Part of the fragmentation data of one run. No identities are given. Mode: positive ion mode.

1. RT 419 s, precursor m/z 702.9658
-----
pic 89.0625 / 50
pic 121.0685 / 27
pic 133.0904 / 100
pic 144.0823 / 39
pic 147.0860 / 16
pic 149.1013 / 13
pic 165.0963 / 17
pic 166.0962 / 38
pic 177.1181 / 59
pic 188.1100 / 17
pic 210.1245 / 14
pic 221.1473 / 19
pic 247.2143 / 63
pic 291.2420 / 51
pic 365.1489 / 21
pic 407.2187 / 28
pic 451.2463 / 29
pic 495.2726 / 23
-----

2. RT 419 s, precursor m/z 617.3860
-----
pic 89.0617 / 2
pic 121.0671 / 1
pic 133.0894 / 3
pic 144.0806 / 2
pic 147.0844 / 1
pic 166.0953 / 1
pic 177.1168 / 2
pic 247.2125 / 3
pic 291.2399 / 1
pic 319.2328 / 2
pic 407.2133 / 2
pic 451.2422 / 2
pic 495.2695 / 1
pic 540.0175 / 1
pic 614.3772 / 6
pic 614.8792 / 4
pic 615.3800 / 2
pic 617.3860 / 100
-----

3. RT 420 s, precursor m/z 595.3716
-----
pic 85.1034 / 1
pic 89.0617 / 2
pic 121.0674 / 1
pic 133.0894 / 3
pic 144.0809 / 2
pic 147.0846 / 1
pic 166.0947 / 1
pic 177.1167 / 2
pic 247.2122 / 3
pic 291.2390 / 2
pic 407.2130 / 2
pic 451.2422 / 2
pic 495.2689 / 1
pic 592.3630 / 6
pic 592.8651 / 5
pic 593.3688 / 2
pic 593.8702 / 1
pic 595.3724 / 100
-----

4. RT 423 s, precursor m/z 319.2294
-----
pic 150.0657 / 6
pic 151.0694 / 5
pic 199.0638 / 5
pic 217.0777 / 5
pic 227.0640 / 6
pic 233.0721 / 5
pic 245.0740 / 5
pic 245.1124 / 5
pic 251.0811 / 5
pic 263.0883 / 7
pic 277.1028 / 6
pic 317.2080 / 11
pic 319.2281 / 100
-----

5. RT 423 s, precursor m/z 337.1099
-----
pic 81.0699 / 3
pic 93.0748 / 3
pic 105.0338 / 9
pic 109.1013 / 3
pic 123.0461 / 3
pic 133.0212 / 3
pic 169.1264 / 5
pic 169.1616 / 3
pic 183.1405 / 5
pic 211.0711 / 3
pic 217.0782 / 4
pic 235.0879 / 3
pic 250.9392 / 3
pic 269.1152 / 4
pic 277.0979 / 4
pic 317.2015 / 3
pic 335.1927 / 15
pic 337.1088 / 100
-----

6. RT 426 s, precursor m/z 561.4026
-----
pic 89.0604 / 1
pic 133.0877 / 2
pic 144.0780 / 1
pic 177.1141 / 1
pic 559.3470 / 1
pic 561.4049 / 100
-----

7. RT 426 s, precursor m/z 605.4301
-----
pic 89.0605 / 2
pic 133.0880 / 2
pic 144.0793 / 1
pic 177.1151 / 1
pic 319.2314 / 1
pic 365.1408 / 1
pic 371.2155 / 1
pic 382.1013 / 1
pic 602.2163 / 6
pic 602.3721 / 4
pic 602.8747 / 3
pic 603.2177 / 2
pic 603.3765 / 3
pic 603.8771 / 1
pic 605.4312 / 100
-----

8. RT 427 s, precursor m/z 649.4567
-----
pic 89.0607 / 2
pic 133.0875 / 3
pic 144.0795 / 1
pic 177.1149 / 1
pic 337.1097 / 19
pic 338.1143 / 3
pic 353.2007 / 1
pic 369.1774 / 1
pic 371.2173 / 1
pic 646.4005 / 43
pic 646.9020 / 29
pic 647.4042 / 18
pic 647.9041 / 4
pic 649.4579 / 100
-----

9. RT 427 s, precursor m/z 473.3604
-----
pic 89.0635 / 1
pic 133.0907 / 1
pic 177.1188 / 1
pic 427.3360 / 1
pic 471.3122 / 1
pic 473.3622 / 100
-----

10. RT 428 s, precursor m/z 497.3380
-----
pic 85.1040 / 1
pic 89.0636 / 3
pic 133.0909 / 4
pic 144.0827 / 1
pic 177.1193 / 2
pic 221.1479 / 1
pic 241.2252 / 4
pic 251.0883 / 1
pic 277.1037 / 1
pic 289.1695 / 1
pic 319.1487 / 1
pic 419.2419 / 1
pic 433.2094 / 1
pic 477.3172 / 2
pic 494.3305 / 10
pic 494.8306 / 8
pic 495.3341 / 6
pic 497.3386 / 100
-----

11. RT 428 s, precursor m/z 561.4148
-----
pic 85.1038 / 1
pic 89.0632 / 3
pic 133.0904 / 3
pic 144.0824 / 1
pic 166.0965 / 1
pic 177.1182 / 2
pic 188.1113 / 1
pic 221.1472 / 1
pic 333.1985 / 1
pic 558.3633 / 2
pic 558.8604 / 2
pic 559.3656 / 4
pic 561.4172 / 100
-----

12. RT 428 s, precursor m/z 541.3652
-----
pic 85.1035 / 1
pic 89.0624 / 3
pic 133.0907 / 4
pic 144.0823 / 1
pic 166.0957 / 1
pic 177.1188 / 2
pic 188.1126 / 1
pic 221.1474 / 1
pic 241.2247 / 4
pic 333.2025 / 1
pic 538.3568 / 6
pic 538.8592 / 4
pic 539.3607 / 3
pic 539.6696 / 1
pic 541.3658 / 100
-----

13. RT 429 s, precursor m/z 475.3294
-----
pic 472.3218 / 9
pic 472.8223 / 6
pic 473.3677 / 100
pic 475.3302 / 58
-----

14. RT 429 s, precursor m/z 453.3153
-----
pic 85.1047 / 1
pic 89.0635 / 4
pic 133.0921 / 4
pic 177.1215 / 2
pic 207.0654 / 1
pic 233.0794 / 1
pic 241.2295 / 3
pic 251.0918 / 2
pic 275.1234 / 1
pic 277.1088 / 2
pic 321.1374 / 1
pic 353.2161 / 4
pic 371.2294 / 6
pic 428.2901 / 2
pic 450.3079 / 24
pic 450.8100 / 18
pic 451.3138 / 8
pic 453.3164 / 100
-----

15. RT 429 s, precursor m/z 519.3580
-----
pic 89.0635 / 2
pic 133.0919 / 3
pic 144.0836 / 1
pic 177.1207 / 2
pic 516.3505 / 7
pic 516.8524 / 6
pic 517.3960 / 63
pic 519.3585 / 100
-----

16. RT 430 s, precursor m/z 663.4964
-----
pic 365.1532 / 1
pic 661.4809 / 10
pic 661.9308 / 1
pic 663.4977 / 100
-----

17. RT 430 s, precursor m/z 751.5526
-----
pic 133.0926 / 1
pic 749.5383 / 5
pic 751.5540 / 100
-----

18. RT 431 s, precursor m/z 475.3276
-----
pic 89.0634 / 3
pic 133.0918 / 3
pic 177.1193 / 2
pic 333.2025 / 2
pic 472.3184 / 15
pic 472.8203 / 12
pic 473.3654 / 66
pic 475.3282 / 100
-----

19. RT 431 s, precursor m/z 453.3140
-----
pic 89.0634 / 3
pic 133.0920 / 3
pic 177.1204 / 2
pic 207.0637 / 2
pic 233.0809 / 1
pic 241.2271 / 2
pic 251.0923 / 3
pic 275.1220 / 1
pic 277.1071 / 2
pic 289.1752 / 1
pic 353.2159 / 3
pic 371.2274 / 6
pic 428.2919 / 3
pic 450.3048 / 27
pic 450.8078 / 20
pic 451.3089 / 7
pic 451.8081 / 2
pic 453.3145 / 100
-----

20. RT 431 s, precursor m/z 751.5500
-----
pic 749.5350 / 3
pic 751.5508 / 100
-----

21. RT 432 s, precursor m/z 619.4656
-----
pic 319.2392 / 1
pic 478.0097 / 1
pic 540.0294 / 2
pic 558.0396 / 1
pic 617.4504 / 7
pic 619.4663 / 100
-----

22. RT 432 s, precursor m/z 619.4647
-----
pic 478.0092 / 1
pic 540.0274 / 1
pic 558.0395 / 1
pic 617.4490 / 6
pic 619.4652 / 100
-----

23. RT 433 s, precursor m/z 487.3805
-----
pic 485.3650 / 10
pic 487.3809 / 100
-----

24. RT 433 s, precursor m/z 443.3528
-----
pic 441.3378 / 11
pic 443.3532 / 100
-----

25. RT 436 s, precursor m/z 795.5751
-----
pic 795.5755 / 100
-----

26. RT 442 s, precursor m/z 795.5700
-----
pic 795.5707 / 100
-----

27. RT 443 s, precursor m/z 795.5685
-----
pic 795.5685 / 100
-----

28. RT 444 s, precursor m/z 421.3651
-----
pic 69.0721 / 9
pic 71.0880 / 14
pic 85.1039 / 29
pic 89.0628 / 100
pic 133.0901 / 83
pic 134.0924 / 8
pic 151.1004 / 9
pic 152.9980 / 14
pic 162.9834 / 14
pic 177.1172 / 16
pic 180.9962 / 48
pic 195.1285 / 12
pic 230.1579 / 9
pic 239.1556 / 31
pic 251.0870 / 8
pic 274.1913 / 14
pic 355.2230 / 10
pic 373.2362 / 12
-----

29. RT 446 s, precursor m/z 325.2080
-----
pic 95.0869 / 3
pic 116.9879 / 3
pic 233.0748 / 2
pic 269.1444 / 12
pic 325.2080 / 100
-----

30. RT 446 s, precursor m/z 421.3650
-----
pic 134.9879 / 9
pic 152.9993 / 40
pic 162.9839 / 31
pic 180.9951 / 100
pic 181.9986 / 3
pic 199.0062 / 15
pic 237.0594 / 5
-----

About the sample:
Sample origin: Homo sapiens
Acquired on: impact
Preparation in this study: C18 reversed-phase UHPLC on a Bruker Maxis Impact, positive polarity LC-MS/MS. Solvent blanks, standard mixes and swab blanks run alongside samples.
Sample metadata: method: C18 RP-UHPLC, positive mode, Bruker Maxis Impact
Title: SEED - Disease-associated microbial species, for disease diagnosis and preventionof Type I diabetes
